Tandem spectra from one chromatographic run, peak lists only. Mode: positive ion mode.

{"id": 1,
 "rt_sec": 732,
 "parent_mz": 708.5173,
 "productMz": [439.205, 440.213, 495.266, 495.424, 496.275, 497.261, 551.330, 552.335, 607.394, 608.399, 663.456, 664.457, 665.450, 708.514],
 "int": [21, 10, 100, 5, 38, 10, 59, 15, 28, 6, 54, 49, 7, 76]}

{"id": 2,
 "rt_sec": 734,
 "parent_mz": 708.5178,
 "productMz": [226.951, 383.140, 430.921, 439.203, 495.266, 496.273, 551.330, 552.335, 607.392, 608.397, 663.455, 664.460, 665.462, 708.512],
 "int": [5, 8, 6, 13, 57, 12, 29, 6, 21, 5, 93, 50, 14, 100]}

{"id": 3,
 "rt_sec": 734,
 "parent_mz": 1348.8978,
 "productMz": [211.068, 243.939, 277.184, 438.306, 447.883, 685.437, 685.914, 686.439, 687.443, 702.121, 1207.319, 1305.007, 1330.902, 1348.892],
 "int": [3, 3, 3, 4, 3, 100, 4, 40, 14, 3, 4, 3, 4, 12]}

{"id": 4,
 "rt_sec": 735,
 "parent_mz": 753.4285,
 "productMz": [226.951, 243.942, 362.921, 430.918, 685.435, 686.438, 687.443, 709.379, 710.382, 711.374, 712.379, 713.377, 751.607, 753.420],
 "int": [17, 9, 9, 9, 100, 62, 21, 55, 32, 45, 16, 9, 8, 12]}

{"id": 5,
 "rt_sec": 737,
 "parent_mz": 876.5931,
 "productMz": [158.968, 217.104, 217.159, 226.948, 294.938, 357.144, 551.364, 594.267, 807.598, 808.596, 809.609, 811.449, 812.453, 832.284],
 "int": [14, 15, 12, 21, 10, 8, 18, 12, 100, 67, 10, 16, 14, 10]}

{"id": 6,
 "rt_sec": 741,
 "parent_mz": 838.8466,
 "productMz": [158.964, 226.952, 228.951, 294.937, 362.924, 430.912, 456.724, 498.902, 498.955, 499.900, 566.896, 634.878, 702.868, 770.850],
 "int": [13, 100, 10, 17, 30, 67, 9, 38, 8, 12, 56, 26, 35, 15]}

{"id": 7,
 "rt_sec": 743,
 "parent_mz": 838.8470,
 "productMz": [226.950, 253.160, 294.935, 362.925, 430.913, 431.923, 446.892, 498.905, 566.889, 634.870, 702.859, 758.310, 770.842, 771.593],
 "int": [100, 9, 11, 23, 59, 15, 10, 19, 60, 54, 71, 9, 27, 10]}

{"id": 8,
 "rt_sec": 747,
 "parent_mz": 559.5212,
 "productMz": [159.095, 217.119, 226.949, 280.187, 290.902, 354.890, 363.932, 412.739, 457.334, 461.335, 489.685, 557.398, 557.635, 559.518],
 "int": [5, 7, 5, 5, 5, 5, 5, 5, 5, 10, 8, 6, 5, 100]}

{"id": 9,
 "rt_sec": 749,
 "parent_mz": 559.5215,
 "productMz": [152.146, 158.965, 216.926, 226.951, 270.193, 294.931, 305.170, 362.920, 364.923, 365.235, 426.144, 518.546, 557.539, 559.518],
 "int": [6, 5, 5, 8, 6, 6, 5, 5, 5, 6, 6, 5, 4, 100]}

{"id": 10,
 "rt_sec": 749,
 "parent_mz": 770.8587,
 "productMz": [158.964, 226.951, 227.958, 362.928, 430.914, 498.902, 499.907, 566.891, 567.891, 634.873, 635.445, 702.861, 767.515, 770.853],
 "int": [30, 100, 12, 35, 79, 45, 12, 36, 11, 38, 11, 16, 10, 12]}

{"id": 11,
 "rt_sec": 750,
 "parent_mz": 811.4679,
 "productMz": [146.090, 146.118, 147.123, 226.951, 503.394, 566.902, 583.244, 585.256, 719.856, 807.593, 808.547, 808.601, 809.533, 811.466],
 "int": [9, 100, 11, 46, 9, 11, 17, 11, 10, 14, 11, 16, 14, 73]}

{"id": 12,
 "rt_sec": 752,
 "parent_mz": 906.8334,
 "productMz": [226.953, 362.931, 430.917, 498.906, 537.237, 538.264, 566.891, 625.261, 632.256, 634.881, 702.871, 770.857, 903.570, 904.575],
 "int": [100, 49, 26, 40, 25, 21, 27, 43, 28, 43, 35, 73, 92, 57]}

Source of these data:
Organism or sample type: Cyanobacteria
Mass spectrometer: maXis
Preparation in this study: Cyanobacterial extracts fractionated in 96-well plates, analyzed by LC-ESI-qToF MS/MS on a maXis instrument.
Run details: method: LC-ESI-qToF MS/MS, maXis
Dataset: Cyanobacteria
Repository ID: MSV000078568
